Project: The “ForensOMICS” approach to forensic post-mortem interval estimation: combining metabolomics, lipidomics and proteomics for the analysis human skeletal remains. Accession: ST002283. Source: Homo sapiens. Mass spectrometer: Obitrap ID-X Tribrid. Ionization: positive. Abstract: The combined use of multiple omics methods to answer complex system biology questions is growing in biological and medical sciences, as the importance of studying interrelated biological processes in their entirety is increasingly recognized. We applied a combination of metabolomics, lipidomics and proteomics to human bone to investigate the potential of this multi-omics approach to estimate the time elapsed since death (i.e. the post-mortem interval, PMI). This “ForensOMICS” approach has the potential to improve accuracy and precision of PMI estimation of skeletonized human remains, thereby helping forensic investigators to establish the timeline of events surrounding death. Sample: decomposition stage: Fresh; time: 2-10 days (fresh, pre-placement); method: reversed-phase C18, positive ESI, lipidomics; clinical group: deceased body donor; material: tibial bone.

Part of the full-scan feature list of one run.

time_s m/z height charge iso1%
222 621.770 2.5e5 3 155
222 480.390 2.4e5 - -
223 694.561 3.2e5 1 48
223 668.545 2.6e5 1 42
224 391.285 1.4e6 1 23
224 375.347 1.4e6 1 22
224 413.267 6.4e5 1 22
224 598.085 2.8e5 - -
225 939.594 1.3e6 1 60
225 777.571 6.3e5 1 43
225 381.298 3.1e5 - -
225 561.398 2.7e5 1 39
225 575.412 4.1e5 - -
225 619.439 3.6e5 - -
225 564.438 2.9e5 1 40
226 531.386 5.0e5 - -
226 517.371 3.1e5 1 39
226 707.491 2.5e5 - -
226 443.268 2.4e5 - -
228 733.546 5.9e5 1 43
228 420.279 4.4e5 1 21
228 386.342 3.6e5 - -
228 586.420 3.4e5 - -
228 730.476 2.9e5 - -
228 694.445 2.7e5 - -
228 752.487 2.5e5 - -
228 751.518 2.4e5 - -
229 686.449 4.2e5 2 72
229 663.462 3.7e5 - -
229 708.964 2.7e5 - -
229 397.329 6.2e5 1 20
229 408.324 5.6e5 1 41
229 365.303 5.1e5 - -
229 642.423 4.0e5 2 62
229 620.410 4.0e5 2 51
229 664.436 3.7e5 2 78
229 589.443 3.1e5 - -
229 650.420 3.0e5 2 56
229 382.368 2.7e5 - -
229 512.371 2.6e5 - -
230 671.485 1.0e6 - -
230 418.345 1.0e6 1 31
230 672.489 7.5e5 - -
230 416.374 6.4e5 1 25
230 551.392 3.9e5 - -
231 396.233 5.5e5 - -
231 664.587 3.0e5 1 53
231 526.190 2.5e5 - -
232 603.466 5.5e5 - -
232 494.361 4.2e5 - -
232 469.141 3.9e5 - -
232 362.237 3.3e5 - -
232 657.482 3.3e5 - -
232 666.530 2.8e5 1 44
233 450.415 1.4e6 1 28
233 835.585 1.2e6 - -
233 408.280 1.2e6 - -
233 367.216 9.1e5 - -
233 451.168 7.9e5 1 34
233 822.071 6.9e5 2 62
233 410.277 6.4e5 1 32
233 478.447 6.3e5 1 40
233 814.575 5.8e5 - -
233 463.378 5.7e5 - -
233 570.420 5.2e5 - -
233 902.126 5.2e5 - -
233 687.418 5.1e5 - -
233 590.452 4.9e5 1 50
233 367.337 4.9e5 1 21
233 629.468 4.6e5 - -
233 866.097 4.1e5 - -
233 552.483 3.9e5 - -
233 715.511 3.8e5 - -
233 771.051 3.5e5 - -
233 450.304 3.5e5 - -
233 595.919 3.4e5 2 47
233 495.248 3.1e5 - -
233 469.179 3.0e5 - -
233 859.103 2.8e5 - -
233 636.260 2.5e5 - -
233 395.215 2.5e5 - -
235 401.342 4.2e5 - -
236 399.308 1.1e6 1 23
236 487.361 1.1e6 1 31
236 673.498 1.0e6 1 46
236 429.319 9.9e5 1 13
236 441.298 9.3e5 1 31
236 423.324 7.0e5 - -
236 823.656 6.8e5 1 72
236 992.743 6.7e5 - -
236 485.360 6.6e5 1 23
236 413.288 6.2e5 - -
236 858.601 5.6e5 - -
236 672.525 5.5e5 - -
236 388.255 5.4e5 - -
236 385.293 5.4e5 - -
236 434.256 5.2e5 - -
236 878.639 5.0e5 - -
236 844.083 5.0e5 - -
236 948.718 4.9e5 - -
236 355.282 4.9e5 - -
236 708.462 4.8e5 - -
236 446.235 4.6e5 - -
236 662.464 4.5e5 - -
236 473.345 4.5e5 - -
236 427.282 4.3e5 - -
236 669.470 4.3e5 1 48
236 772.525 4.3e5 - -
236 739.536 4.2e5 - -
236 750.010 4.2e5 - -
236 495.271 4.1e5 - -
236 448.232 4.1e5 - -
236 369.262 4.1e5 - -
236 705.984 4.1e5 2 75
236 730.977 4.0e5 - -
236 1140.817 3.9e5 1 70
236 923.636 3.8e5 - -
236 501.355 3.7e5 - -
236 793.064 3.7e5 - -
236 612.432 3.6e5 - -
236 945.650 3.6e5 2 73
236 717.520 3.5e5 - -
236 642.423 3.5e5 - -
236 399.272 3.3e5 - -
236 561.397 3.1e5 - -
236 457.350 3.0e5 - -
236 864.623 3.0e5 - -
236 695.483 3.0e5 - -
236 707.491 2.8e5 - -
236 409.283 2.7e5 - -
236 613.442 2.6e5 - -
236 758.007 2.6e5 - -
236 697.499 2.6e5 - -
236 731.542 2.6e5 - -
236 395.357 2.6e5 - -
236 761.545 2.6e5 - -
236 372.384 2.6e5 - -
236 474.348 2.5e5 - -
236 848.632 2.5e5 - -
236 490.426 2.4e5 - -
236 713.496 2.4e5 - -
236 1003.739 2.4e5 1 86
236 605.423 2.4e5 - -
236 689.521 6.1e5 1 34
236 1080.796 6.0e5 1 72
236 531.386 5.6e5 - -
236 1168.848 5.2e5 - -
236 661.464 5.1e5 - -
236 575.412 4.3e5 - -
236 1052.765 3.8e5 - -
236 727.997 3.6e5 - -
236 1184.843 3.4e5 - -
236 639.457 3.3e5 - -
236 1096.791 3.0e5 - -
237 617.474 1.0e6 1 32
237 457.314 4.4e5 - -
237 687.480 4.3e5 1 44
237 501.339 2.7e5 - -
237 396.233 8.2e5 - -
238 473.318 3.3e5 1 36
240 489.313 6.6e5 1 31
240 518.375 3.8e5 - -
240 534.370 1.1e6 1 33
240 441.355 3.3e5 - -
240 696.576 2.6e5 - -
240 491.430 2.5e5 - -
241 407.350 2.9e5 1 32
243 430.425 7.1e5 - -
243 536.488 3.9e5 1 40
243 778.546 3.8e5 - -
243 593.088 3.1e5 - -
244 513.417 7.5e5 - -
244 429.373 3.0e5 1 36
244 549.062 2.4e5 - -
246 668.482 5.2e5 2 46
246 528.406 2.8e5 - -
246 813.572 1.4e6 - -
246 792.061 1.4e6 - -
246 496.421 1.0e6 1 34
246 422.384 9.7e5 - -
246 378.358 9.7e5 1 21
246 836.086 8.8e5 - -
246 466.410 8.5e5 - -
246 408.369 8.0e5 1 29
246 452.395 7.9e5 - -
246 799.556 7.3e5 2 93
246 535.902 7.2e5 - -
246 857.598 6.9e5 1 57
246 505.891 6.5e5 2 40
246 734.521 6.3e5 - -
246 534.052 6.2e5 - -
246 504.361 6.1e5 1 30
246 628.499 6.0e5 - -
246 491.374 5.7e5 2 67
246 563.403 5.3e5 - -
246 526.395 5.1e5 - -
246 710.556 5.1e5 1 39
246 485.359 5.1e5 1 32
246 756.534 4.9e5 - -
246 519.377 4.8e5 - -
246 747.566 4.8e5 - -
246 843.582 4.4e5 1 63
246 727.025 4.4e5 - -
246 607.094 4.1e5 1 27
246 901.624 3.9e5 1 58
246 436.363 3.7e5 - -
246 682.998 3.5e5 - -
246 422.348 3.4e5 - -
246 658.474 3.3e5 - -
246 622.440 3.2e5 - -
246 616.489 3.2e5 - -
246 528.437 3.1e5 - -
246 949.721 3.1e5 - -
246 448.338 3.1e5 - -
246 660.516 3.0e5 - -
246 392.374 3.0e5 - -
246 905.695 2.9e5 - -
246 651.455 2.9e5 - -
246 392.338 2.9e5 - -
246 585.441 2.9e5 - -
246 1037.774 2.8e5 1 52
246 760.540 2.8e5 - -
246 525.043 2.6e5 - -
246 436.399 2.5e5 - -
246 497.388 2.5e5 - -
247 601.470 6.3e5 1 24
247 690.494 6.1e5 - -
247 820.598 4.0e5 - -
247 749.037 3.8e5 - -
247 513.888 3.4e5 2 37
247 1140.817 2.9e5 - -
247 568.400 2.8e5 3 88
250 566.498 1.4e6 1 29
250 423.388 2.6e5 - -
250 572.462 2.5e5 - -
250 647.511 2.5e5 1 60
251 607.429 3.7e5 - -
254 516.426 3.6e5 - -
254 632.597 3.0e5 - -
255 779.230 2.7e5 1 60
255 776.231 1.0e6 1 68
257 804.262 6.4e5 1 72
257 552.483 1.2e6 1 34
257 673.528 5.2e5 1 38
258 624.540 7.0e5 1 36
258 596.222 3.3e5 1 52
260 495.350 2.6e5 - -
260 554.392 2.5e5 - -
263 527.904 6.7e5 1 11
263 578.078 5.8e5 - -
263 791.592 3.5e5 - -
264 510.436 7.2e5 1 31
264 492.405 3.9e5 1 41
264 519.042 3.8e5 - -
264 554.462 3.7e5 - -
264 1081.799 3.7e5 1 33
264 542.430 3.0e5 1 28
264 598.488 2.8e5 - -
264 541.414 2.8e5 - -
264 524.415 2.6e5 - -
265 513.387 6.9e5 - -
265 708.511 4.0e5 - -
265 508.457 7.2e5 1 30
270 442.301 5.1e5 - -
270 682.582 3.1e5 1 48
273 697.657 6.8e5 1 43
273 673.496 4.6e5 - -
273 668.545 4.1e5 1 35
273 447.347 3.9e5 - -
273 510.400 3.7e5 - -
273 470.350 3.3e5 - -
273 487.361 3.3e5 - -
273 443.336 2.9e5 - -
273 550.347 2.8e5 1 37
273 804.603 2.4e5 - -
274 422.294 5.2e5 1 32
274 666.530 2.7e5 1 41
274 1184.843 2.6e5 - -
276 540.410 7.1e5 - -
276 464.431 6.9e5 1 28
276 539.049 4.2e5 - -
276 636.445 3.7e5 - -
276 492.462 3.6e5 - -
276 1052.764 3.5e5 - -
276 612.760 2.5e5 - -
276 728.589 2.5e5 - -
278 563.068 5.6e5 - -
281 577.743 6.4e5 1 23
281 1153.718 4.8e5 1 59
281 705.011 4.7e5 - -
281 592.469 3.4e5 1 26
281 597.750 3.3e5 - -
281 447.383 2.5e5 - -
281 674.502 2.5e5 - -
282 535.400 1.0e6 - -
282 572.431 5.5e5 - -
282 364.342 5.2e5 1 22
282 483.376 4.9e5 - -
282 592.753 4.8e5 - -
282 436.363 3.8e5 - -
282 539.383 3.5e5 - -
282 661.526 3.4e5 - -
282 480.389 3.3e5 - -
282 664.587 3.1e5 1 42
282 690.995 2.7e5 - -
282 598.487 2.7e5 - -
282 557.914 6.6e5 - -
282 510.436 6.4e5 - -
282 649.595 5.2e5 - -
282 448.436 4.9e5 - -
282 403.378 4.8e5 1 22
282 554.462 3.8e5 1 27
282 622.439 3.0e5 - -
282 583.075 2.8e5 - -
282 497.424 2.6e5 - -
282 478.389 2.4e5 - -
284 648.591 1.4e6 - -
284 678.565 1.3e6 1 50
284 694.560 6.3e5 1 28
284 696.576 4.7e5 1 48
284 652.550 4.7e5 1 43
284 394.368 3.8e5 - -
284 756.633 3.3e5 1 38
284 640.549 2.9e5 - -
285 719.568 5.8e5 1 71
286 617.474 5.4e5 1 43
286 827.662 4.9e5 1 41
287 575.405 6.4e5 - -
287 576.410 4.7e5 - -
287 849.642 2.5e5 - -
287 425.362 5.8e5 - -
287 741.550 3.8e5 - -
287 445.367 2.9e5 1 42
288 420.405 3.5e5 - -
290 443.334 1.3e6 1 25
290 550.461 1.3e6 1 39
290 485.359 1.2e6 1 32
290 399.308 9.1e5 - -
290 473.344 8.9e5 1 17
290 531.386 8.3e5 - -
290 429.318 7.0e5 1 25
290 650.534 6.6e5 1 33
290 653.474 5.4e5 1 57
290 619.438 5.0e5 - -
290 517.370 4.7e5 1 32
290 561.396 4.6e5 - -
290 733.553 4.5e5 1 57
290 671.485 4.4e5 - -
290 501.339 4.4e5 1 21
290 457.313 4.0e5 - -
290 663.462 3.9e5 - -
290 447.383 3.7e5 1 26
290 457.350 3.2e5 - -
290 385.293 3.2e5 - -
290 687.542 3.0e5 - -
290 545.365 3.0e5 - -
290 487.324 3.0e5 - -
290 415.280 2.9e5 - -
290 598.085 2.8e5 - -
290 562.400 2.7e5 - -
290 605.423 2.7e5 1 37
290 713.517 2.6e5 - -
290 631.491 2.6e5 1 63
290 589.392 2.5e5 - -
290 413.288 2.5e5 - -
290 501.377 2.5e5 - -
292 649.449 2.5e5 - -
294 678.566 8.6e5 1 44
294 756.633 2.6e5 - -
294 463.378 4.5e5 - -
294 478.446 3.1e5 1 24
294 694.560 2.9e5 1 37
303 717.554 3.1e5 - -
305 534.386 4.2e5 - -
305 864.623 2.9e5 - -
305 924.640 2.5e5 - -
306 519.376 4.6e5 - -
306 835.618 2.5e5 - -
307 536.488 3.5e5 1 45
307 447.383 3.1e5 - -
309 922.666 3.3e5 - -
309 646.576 2.5e5 - -
311 901.623 6.2e5 - -
311 865.594 4.2e5 - -
311 702.499 3.2e5 - -
313 850.249 7.2e5 1 81
314 878.280 4.5e5 1 74
316 697.524 5.5e5 1 39
317 540.426 3.3e5 - -
317 670.241 3.2e5 1 69
319 422.384 1.4e6 - -
319 540.447 1.3e6 - -
319 510.436 1.3e6 1 26
319 466.410 1.2e6 1 33
319 703.539 9.7e5 - -
319 822.070 9.3e5 - -
319 992.743 8.9e5 1 56
319 1080.795 8.6e5 - -
319 879.610 8.2e5 - -
319 836.587 7.8e5 - -
